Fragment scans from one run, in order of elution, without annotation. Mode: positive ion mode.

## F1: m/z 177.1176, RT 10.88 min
77.038 147
78.043 52
79.056 53
91.052 145
93.070 63
97.097 35
103.056 33
121.064 999
122.069 97

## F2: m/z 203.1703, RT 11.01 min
67.054 292
69.072 140
79.054 372
81.070 607
83.085 101
91.053 420
93.069 509
95.086 999
105.069 897
107.084 489
109.101 368
117.072 88
119.085 530
121.103 223
123.118 360
133.102 396
135.116 223
145.100 165
147.115 443
149.129 126
159.120 77
161.135 130

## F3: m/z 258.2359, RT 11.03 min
81.069 140
83.101 38
93.075 75
95.084 173
97.100 126
109.065 35
109.102 296
119.094 35
121.099 81
123.117 999
124.123 112
135.117 384
136.120 55
143.077 44
149.133 982
150.135 61
163.152 43
165.099 41
205.198 472
206.197 43

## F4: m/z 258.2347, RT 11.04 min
79.052 58
81.069 88
83.095 43
93.070 87
95.051 33
95.085 150
97.104 55
107.083 231
109.101 333
110.103 51
121.102 33
123.117 999
124.123 78
135.118 384
136.120 64
149.133 727
150.136 193
163.148 54
164.148 58
203.135 42
205.196 388
206.197 104

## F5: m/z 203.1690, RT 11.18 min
67.055 308
79.054 132
81.070 444
91.056 319
93.072 280
95.085 999
96.088 124
105.071 699
106.070 130
107.085 261
109.103 328
119.085 679
121.104 251
123.116 179
133.102 285
135.112 115
145.104 216
147.117 417
160.124 133
161.129 103
173.132 192
188.153 97

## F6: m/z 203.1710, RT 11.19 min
67.052 334
79.054 127
81.071 369
91.052 245
93.073 164
95.085 999
96.088 108
105.069 652
106.073 72
107.085 201
109.102 282
119.083 676
120.087 96
121.099 225
123.119 212
131.086 114
133.103 204
145.103 180
147.116 402
160.129 100
161.132 130
173.133 164

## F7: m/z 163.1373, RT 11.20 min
65.037 77
67.055 268
69.069 74
70.075 39
77.037 213
79.054 999
80.054 46
81.069 654
83.083 58
91.054 285
93.069 556
94.077 50
95.085 554
96.091 62
105.043 40
105.070 125
107.052 46
107.085 420
117.073 40
121.102 91
135.113 43

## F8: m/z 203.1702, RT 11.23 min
67.053 348
69.068 94
77.039 58
79.054 166
81.070 543
91.055 261
93.071 187
95.086 999
105.070 578
107.087 190
109.100 361
117.069 76
119.084 504
121.100 215
123.119 83
133.100 312
135.121 58
145.108 124
147.117 342
160.117 67
173.128 169
188.156 58

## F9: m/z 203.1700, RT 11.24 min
67.054 198
79.053 152
81.070 354
91.055 130
93.071 139
95.086 999
105.070 629
107.086 210
109.104 358
117.068 112
119.088 268
120.090 102
121.100 130
123.115 189
131.082 97
133.103 241
145.098 168
147.117 343
159.111 127
160.123 86
173.133 170
188.156 92

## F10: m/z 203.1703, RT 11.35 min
67.055 534
69.069 99
79.054 245
81.069 637
91.054 126
93.070 557
95.085 999
105.069 690
107.084 240
109.101 407
119.086 443
121.099 219
123.116 358
133.101 281
135.115 256
145.099 183
147.117 378
149.132 171
157.100 77
161.136 127
173.134 128
188.154 115

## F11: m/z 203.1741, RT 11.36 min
67.054 174
79.053 143
81.069 590
91.053 182
93.070 424
95.087 999
95.127 75
96.090 73
105.068 513
107.086 394
109.099 316
119.085 548
121.099 257
123.120 145
131.083 70
133.100 146
135.115 135
145.104 149
147.115 345
148.115 104
149.133 149
161.132 167

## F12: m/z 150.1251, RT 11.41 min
67.056 206
69.070 198
77.039 546
79.053 939
80.062 59
81.070 446
91.054 981
92.057 149
93.071 999
94.075 115
95.046 50
95.085 158
105.043 88
105.069 254
107.086 503
108.093 104
119.083 161
121.103 121

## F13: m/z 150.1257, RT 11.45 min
65.038 143
67.055 134
69.070 160
77.038 650
78.040 42
79.054 663
81.071 542
91.054 869
92.058 103
93.071 999
94.076 95
95.048 66
95.084 143
103.055 49
105.045 71
105.070 366
106.044 48
106.073 87
107.086 552
108.090 103
119.083 130
121.101 103

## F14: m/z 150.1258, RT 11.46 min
65.037 57
67.054 125
69.071 69
77.037 694
78.045 49
79.054 483
80.057 88
81.030 44
81.070 462
83.090 61
91.054 893
92.059 90
93.070 999
94.072 51
95.051 95
95.084 193
96.055 61
105.069 279
107.084 332
119.059 49
119.087 61
121.102 115

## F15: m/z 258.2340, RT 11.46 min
79.052 21
81.071 48
83.087 29
93.068 56
95.087 113
97.101 38
107.085 99
109.100 156
110.108 21
121.100 66
123.117 349
124.120 33
135.117 211
147.114 40
149.133 999
150.136 100
203.176 37
204.173 28
205.195 282
206.198 51

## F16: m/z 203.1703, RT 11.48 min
67.054 353
69.070 156
77.038 122
79.054 331
81.070 834
91.054 329
93.070 999
95.085 975
96.089 57
105.070 368
107.085 835
109.100 269
119.086 205
121.101 363
123.117 513
131.085 65
133.101 237
135.116 350
145.099 71
147.117 231
149.133 649
161.132 61

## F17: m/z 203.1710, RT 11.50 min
67.055 325
69.071 150
77.038 112
79.055 325
81.070 555
91.054 305
93.069 987
95.085 999
96.086 64
105.069 528
106.074 87
107.085 812
109.102 229
119.085 290
121.100 500
123.116 420
131.086 67
133.100 294
135.117 394
145.102 97
147.115 318
149.132 496

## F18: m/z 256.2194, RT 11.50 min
69.069 165
81.069 276
85.065 188
93.070 221
95.086 596
97.101 173
105.073 185
107.084 276
109.101 355
119.085 107
121.100 324
123.116 334
133.103 254
134.098 81
135.116 409
145.098 143
147.113 276
149.133 999
159.118 195
161.130 253
203.177 639
205.193 358

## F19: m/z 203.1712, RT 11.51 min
67.054 444
69.069 158
77.038 155
79.053 271
81.069 724
91.054 516
93.069 999
95.085 852
105.069 619
107.086 839
109.101 289
119.086 356
121.099 380
123.117 440
131.087 92
133.103 349
135.116 340
145.101 130
146.105 85
147.117 332
148.119 89
149.134 497

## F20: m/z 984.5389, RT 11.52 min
138.057 31
168.062 34
186.069 47
204.087 999
205.093 78
339.129 30
366.140 476
366.260 37
367.143 77
368.145 26
510.167 27
528.176 108
529.183 29
546.201 25

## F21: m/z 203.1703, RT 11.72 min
67.055 129
69.069 86
79.058 100
81.069 212
91.052 161
92.061 59
93.071 192
95.086 306
105.070 999
107.085 168
109.098 147
119.086 439
120.089 78
121.100 87
123.117 68
131.083 82
133.100 485
145.101 107
146.105 58
147.117 206
161.132 90
173.130 62

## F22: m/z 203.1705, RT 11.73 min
67.054 99
69.069 185
77.037 79
79.053 167
81.069 236
91.052 202
93.071 152
95.085 257
105.069 999
106.072 72
107.086 219
109.099 231
119.086 490
121.103 77
131.086 107
133.100 571
145.099 69
147.115 384
148.123 76
159.116 59
160.126 59
161.137 99

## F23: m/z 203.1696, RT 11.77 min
67.054 200
77.037 75
79.055 85
81.069 224
91.054 199
93.069 190
95.086 204
105.071 999
106.072 134
107.085 141
109.101 171
119.085 541
120.090 74
121.100 118
123.115 114
133.101 552
134.101 91
135.117 61
145.102 115
147.118 295
160.122 59
161.135 132

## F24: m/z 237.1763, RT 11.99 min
67.054 339
69.070 260
79.053 388
81.069 615
83.085 286
91.052 289
93.071 585
95.086 639
99.078 198
105.070 554
107.086 999
109.101 607
111.080 264
119.084 777
121.101 740
133.102 429
135.117 429
145.101 365
147.116 372
159.117 562
161.132 536
201.163 434

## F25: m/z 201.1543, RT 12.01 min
67.053 194
77.038 133
79.054 396
81.072 272
91.054 586
93.068 440
95.086 393
105.069 624
107.084 254
115.057 125
117.068 635
119.086 409
121.104 245
129.066 248
130.077 222
131.086 827
133.100 189
144.094 156
145.102 999
147.118 173
159.115 458
171.115 137

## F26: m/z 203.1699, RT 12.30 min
67.053 295
79.054 207
81.069 317
91.056 367
93.070 185
95.086 582
105.070 999
107.084 369
109.104 167
119.085 925
120.087 136
121.100 241
123.116 157
131.087 204
132.095 112
133.100 382
135.118 116
145.103 471
147.118 639
160.124 181
161.134 215
173.131 143

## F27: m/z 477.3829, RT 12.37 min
95.100 41
147.117 130
147.188 52
201.149 39
203.180 999
204.181 257
219.163 70
221.187 182
222.205 42
239.198 78

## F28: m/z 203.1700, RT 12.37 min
69.072 46
79.052 79
81.068 96
91.053 124
93.070 92
105.070 646
106.073 46
107.087 75
109.102 102
119.085 799
120.087 75
131.084 100
132.094 72
133.100 169
135.118 54
145.102 322
146.107 62
147.117 999
148.119 104
159.116 50
160.124 192
161.131 185

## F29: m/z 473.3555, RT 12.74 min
81.068 33
93.067 43
95.084 51
105.069 34
107.087 42
109.103 28
119.084 46
121.099 51
133.104 27
135.115 104
145.102 77
147.114 40
159.116 58
161.130 65
175.148 32
201.163 814
202.168 129
203.180 40
219.174 999
220.178 141
237.185 128
238.187 32

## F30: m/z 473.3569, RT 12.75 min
93.068 43
95.085 55
105.070 33
107.086 36
109.101 55
119.084 42
121.102 50
131.090 36
135.117 104
145.101 83
147.116 49
159.115 54
161.134 46
163.110 34
173.134 35
175.148 38
191.178 36
201.163 796
202.167 150
219.174 999
220.176 156
237.185 136

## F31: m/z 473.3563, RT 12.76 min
81.069 37
93.068 42
95.087 65
105.070 41
107.085 50
109.100 45
119.085 37
121.099 65
133.101 39
135.116 111
145.102 109
159.118 65
161.133 53
163.112 46
175.145 48
191.177 35
201.164 781
202.168 137
203.174 39
219.175 999
220.178 160
237.186 131

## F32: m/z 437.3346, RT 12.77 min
81.066 102
91.056 146
93.072 191
95.086 214
105.068 148
107.084 149
121.100 428
131.084 197
133.100 105
135.117 270
145.104 171
149.131 131
159.115 259
161.130 207
173.132 136
175.148 189
187.144 161
201.162 999
202.166 189
203.174 213
219.176 189
437.332 193

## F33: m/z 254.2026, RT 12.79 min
67.055 184
69.069 158
79.055 335
81.068 524
91.053 550
93.070 831
95.085 722
105.070 895
107.086 591
109.100 276
117.069 378
119.086 585
121.100 329
130.077 141
131.084 514
133.103 404
145.101 999
147.118 160
159.117 498
160.121 154
161.135 160
201.163 268

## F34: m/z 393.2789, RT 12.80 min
292.245 29
293.186 44
376.260 999
377.265 333
378.260 28

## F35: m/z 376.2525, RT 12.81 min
141.100 19
209.127 100
210.131 21
218.139 19
275.171 28
292.203 43
293.185 57
294.185 24
302.189 122
303.194 44
358.245 22
376.257 999

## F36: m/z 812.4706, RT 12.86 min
95.082 48
141.017 45
145.052 41
163.059 139
191.181 119
192.186 43
203.178 46
205.190 126
235.164 82
247.166 104
263.264 57
321.081 70
322.088 47
339.090 81
439.357 999
440.361 297
441.341 63
795.850 55

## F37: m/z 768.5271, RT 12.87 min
376.256 999
377.258 287
378.265 31
393.288 739
394.280 213
395.272 46

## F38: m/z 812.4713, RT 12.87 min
145.052 57
149.140 45
163.059 125
191.183 85
203.174 60
205.197 107
217.189 79
221.183 47
247.170 136
321.084 85
339.095 64
356.097 55
393.356 70
439.360 999
440.363 413
440.454 50
441.355 64
441.431 82
457.384 45

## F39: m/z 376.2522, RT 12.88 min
125.069 67
141.068 92
155.084 125
163.060 62
169.100 56
197.127 91
209.131 268
210.126 92
218.129 101
219.109 52
274.192 148
275.180 117
292.204 810
293.188 831
294.186 156
302.187 999
303.190 286
303.230 97
358.249 157

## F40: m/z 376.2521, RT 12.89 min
125.070 54
126.057 98
141.069 63
148.103 50
155.089 64
169.102 73
197.131 130
209.126 499
210.126 78
218.134 66
219.105 113
220.110 50
274.193 75
275.175 184
292.203 999
293.188 779
294.187 115
302.185 967
303.200 191
353.741 48
358.245 266
358.337 60

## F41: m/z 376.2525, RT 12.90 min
125.080 9
134.073 6
135.116 5
141.064 5
155.087 21
167.083 5
169.097 20
192.106 8
197.137 6
208.143 12
209.125 85
218.126 6
275.176 21
292.199 103
293.190 85
294.184 19
295.212 8
302.184 135
302.345 8
303.187 16
358.253 20
376.258 999

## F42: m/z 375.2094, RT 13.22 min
67.051 139
83.049 421
95.048 999
96.051 138
113.096 105
119.087 100
121.097 80
123.114 77
135.083 67
175.150 101
186.138 75
191.146 299
198.100 86
201.127 379
203.140 70
209.136 81
241.204 92
292.199 97
293.190 135
297.205 170
302.184 108
315.194 315

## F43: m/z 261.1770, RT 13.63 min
67.053 93
69.070 213
79.056 140
81.068 283
91.053 650
93.069 375
95.087 447
105.070 586
107.085 449
109.100 116
117.070 513
119.084 796
121.099 334
131.086 627
132.090 93
133.098 399
145.102 999
157.101 102
159.116 574
173.136 252
201.163 547
219.174 181

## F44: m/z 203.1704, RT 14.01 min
67.056 378
69.071 133
70.082 74
79.054 167
81.070 341
91.054 139
93.068 277
95.086 999
105.071 742
106.077 114
107.085 249
109.102 337
119.085 454
121.103 187
123.115 83
133.102 343
134.101 99
145.101 171
146.105 89
147.117 240
160.118 87
173.133 119

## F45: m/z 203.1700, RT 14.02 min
67.055 412
69.069 143
79.055 204
81.070 252
91.054 433
93.069 322
95.086 859
96.087 91
105.070 999
106.076 124
107.084 328
109.102 330
119.084 588
121.102 269
131.083 92
133.101 544
134.102 79
135.122 97
145.099 152
147.117 393
148.118 76
160.123 197

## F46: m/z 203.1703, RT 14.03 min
67.054 393
69.068 191
79.054 313
81.069 381
91.054 438
93.069 360
95.086 999
96.089 100
105.070 962
106.075 137
107.086 198
109.100 341
119.086 530
121.100 232
123.116 113
131.085 142
133.101 565
135.119 95
145.101 166
147.118 490
160.124 141
161.135 169

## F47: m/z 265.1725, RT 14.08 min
79.054 45
81.072 85
91.055 57
93.070 164
95.085 134
105.071 89
107.086 90
109.103 43
119.087 93
131.085 326
133.097 94
143.090 59
145.100 359
147.116 50
159.117 141
169.099 81
185.130 169
187.147 999
188.151 141
197.132 54
215.141 216
216.150 63

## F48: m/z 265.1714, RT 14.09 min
79.053 91
81.070 53
91.055 55
93.068 76
95.087 73
105.070 94
107.083 68
117.070 57
119.086 139
131.086 460
132.094 55
143.086 105
145.100 454
146.104 84
155.087 48
159.119 173
173.131 45
185.135 50
187.148 999
188.152 204
197.133 81
215.143 158

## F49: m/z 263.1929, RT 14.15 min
79.054 205
81.069 264
91.054 473
93.068 574
95.085 612
105.069 731
107.086 329
109.100 274
117.070 169
119.085 426
121.101 424
131.085 574
133.100 497
135.115 193
143.084 235
145.101 671
147.118 995
159.116 164
161.130 156
171.108 143
187.148 999
203.179 245

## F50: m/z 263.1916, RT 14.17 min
69.069 191
79.054 143
81.072 348
83.086 120
91.055 550
93.070 255
95.086 565
105.069 485
107.087 421
109.101 260
119.086 302
121.101 519
123.119 117
131.086 276
133.101 418
143.088 108
145.100 357
147.117 999
159.119 147
161.132 280
187.147 494
203.183 380

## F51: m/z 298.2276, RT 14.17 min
69.067 61
81.069 116
91.053 389
92.053 56
93.073 92
95.085 550
105.070 229
107.086 238
109.101 144
112.125 61
119.081 82
121.100 583
122.104 70
123.115 109
133.102 377
135.118 68
147.117 618
148.120 134
161.133 191
175.152 62
203.179 999
204.179 146

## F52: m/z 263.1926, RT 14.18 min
67.054 111
69.069 127
79.054 214
81.069 562
91.054 645
93.070 476
95.085 999
105.070 667
106.075 107
107.086 344
109.101 455
119.086 331
121.101 721
122.103 107
131.082 122
133.101 451
145.100 105
147.117 993
148.123 190
161.134 157
187.146 244
203.179 435

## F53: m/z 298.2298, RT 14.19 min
67.055 77
69.072 54
79.055 73
81.069 226
83.082 64
91.054 306
93.069 130
95.086 491
96.127 53
105.069 315
107.086 138
109.102 138
119.087 206
121.101 415
122.106 57
133.103 201
147.117 824
148.121 118
161.134 174
175.145 62
203.179 999
204.180 132

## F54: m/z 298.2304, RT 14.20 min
69.069 54
81.069 141
83.086 61
91.054 228
93.068 72
95.086 323
96.090 52
105.070 200
107.086 150
109.102 141
119.086 188
121.101 507
122.105 46
123.113 70
133.101 298
134.107 41
147.117 659
148.117 71
161.133 137
175.149 136
203.178 999
204.183 175

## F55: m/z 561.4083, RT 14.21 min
91.044 47
99.042 42
121.100 92
147.117 171
148.137 38
161.145 47
203.180 999
204.183 259
215.176 50
263.199 623
264.198 129

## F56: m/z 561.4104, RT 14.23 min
111.141 51
147.116 121
161.135 96
203.178 999
204.179 165
263.201 459
264.203 108

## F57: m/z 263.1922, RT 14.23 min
67.053 118
69.070 144
79.054 125
81.070 290
91.054 463
92.058 59
93.070 313
95.086 746
105.070 516
107.086 293
109.100 385
119.084 304
121.101 565
122.100 75
123.116 58
133.101 413
135.115 112
147.116 999
148.119 110
161.134 162
203.180 365
204.187 76

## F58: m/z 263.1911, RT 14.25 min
69.069 121
79.055 199
81.069 302
83.085 89
91.053 440
92.061 69
93.070 405
95.085 732
105.070 549
107.085 370
109.101 479
119.086 372
121.101 699
123.118 119
133.100 555
135.115 114
147.116 999
148.119 90
161.135 230
199.109 83
203.180 476
204.176 78

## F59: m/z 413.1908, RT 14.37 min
81.070 56
93.068 55
107.083 63
131.086 140
145.101 109
159.116 69
163.039 576
164.042 100
187.146 999
188.147 104
215.141 83
216.148 69
361.827 61

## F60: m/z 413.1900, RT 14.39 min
81.069 71
91.052 63
93.072 56
95.089 57
105.071 81
107.084 122
119.083 68
131.086 156
145.102 255
146.107 63
159.117 69
160.132 54
163.038 780
164.043 49
187.148 999
188.152 148
193.153 31
197.128 35
215.143 134
215.274 44
242.130 40

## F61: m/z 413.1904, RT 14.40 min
81.069 36
93.072 72
95.083 46
105.068 95
107.087 52
119.084 45
131.085 213
132.087 34
145.026 31
145.100 239
146.114 26
159.118 80
163.040 803
164.039 90
187.148 999
188.152 158
197.130 25
215.144 116
216.149 31
233.154 21

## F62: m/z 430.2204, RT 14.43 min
81.065 36
105.071 38
107.085 26
119.088 32
131.085 87
145.101 160
146.101 21
159.116 65
163.039 570
164.043 130
165.040 21
175.097 23
187.148 999
188.151 191
188.233 26
189.153 33
205.157 21
215.141 224
216.144 45
218.984 23
359.172 22
367.168 29

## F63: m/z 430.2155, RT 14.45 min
93.071 37
95.086 29
105.067 36
107.085 25
119.086 32
120.093 25
131.085 62
145.101 195
158.103 24
159.075 26
159.120 29
163.039 602
164.038 71
187.149 999
188.150 186
205.158 33
215.143 169
352.676 33
368.277 22

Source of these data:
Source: Eremophila ciliata
Mass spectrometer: micrOTOF-Q II
Sample: phylogenetic clade: h; material: leaf extract; setting: southwestern temperate
Data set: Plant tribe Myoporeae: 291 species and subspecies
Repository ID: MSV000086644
